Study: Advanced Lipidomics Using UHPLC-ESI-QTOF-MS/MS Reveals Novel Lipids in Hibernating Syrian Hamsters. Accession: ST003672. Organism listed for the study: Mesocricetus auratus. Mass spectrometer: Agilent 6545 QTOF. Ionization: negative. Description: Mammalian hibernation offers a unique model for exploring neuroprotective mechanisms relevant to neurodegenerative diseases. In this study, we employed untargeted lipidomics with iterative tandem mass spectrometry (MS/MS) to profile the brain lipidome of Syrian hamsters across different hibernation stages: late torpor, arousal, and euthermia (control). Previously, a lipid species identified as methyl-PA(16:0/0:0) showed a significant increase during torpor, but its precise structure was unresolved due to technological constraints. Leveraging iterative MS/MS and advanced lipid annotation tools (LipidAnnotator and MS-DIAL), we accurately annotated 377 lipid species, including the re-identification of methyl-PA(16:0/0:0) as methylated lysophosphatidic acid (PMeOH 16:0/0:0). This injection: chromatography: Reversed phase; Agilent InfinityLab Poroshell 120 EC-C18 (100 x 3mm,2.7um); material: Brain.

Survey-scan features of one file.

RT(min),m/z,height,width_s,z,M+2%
8.53,774.528,1.2e3,13,-,-
8.53,389.290,6.4e2,48,-,-
8.55,142.020,7.1e2,15,-,-
8.55,469.298,7.9e2,8,-,-
8.55,776.524,7.7e2,7,1,-
8.56,728.531,2.2e3,9,1,-
8.56,889.638,7.8e2,6,-,-
8.57,812.543,6.1e2,24,-,-
8.57,858.525,5.9e2,11,-,-
8.58,338.244,1.4e3,102,-,-
8.59,836.544,1.4e3,18,-,-
8.59,411.346,5.7e2,5,-,-
8.60,751.527,1.7e3,7,1,-
8.60,102.965,7.8e2,6,-,-
8.60,699.493,5.7e2,16,-,-
8.61,101.967,1.1e3,6,-,-
8.62,427.017,6.3e2,37,-,-
8.62,168.972,2.2e3,47,-,-
8.62,1027.570,6.0e2,6,-,-
8.63,945.567,1.0e3,10,1,-
8.63,65.002,9.1e2,9,-,-
8.65,223.019,9.7e2,18,-,-
8.68,99.008,5.8e2,5,-,-
8.69,838.596,2.3e3,8,-,-
8.71,695.545,5.8e2,20,-,-
8.72,837.544,1.5e3,11,1,-
8.72,782.567,1.3e3,8,1,-
8.72,839.595,6.5e2,7,-,-
8.72,889.581,6.1e2,9,-,-
8.74,906.589,1.3e3,7,1,-
8.74,858.582,8.2e2,7,-,-
8.74,862.516,5.7e2,5,-,-
8.74,804.610,1.8e3,8,-,-
8.74,789.590,8.9e2,6,-,-
8.75,830.603,1.2e3,7,1,-
8.75,1112.582,7.0e2,8,-,-
8.75,787.587,5.9e2,6,-,-
8.75,885.610,2.5e3,8,-,-
8.75,824.586,2.0e3,8,1,-
8.75,988.592,1.6e3,7,1,-
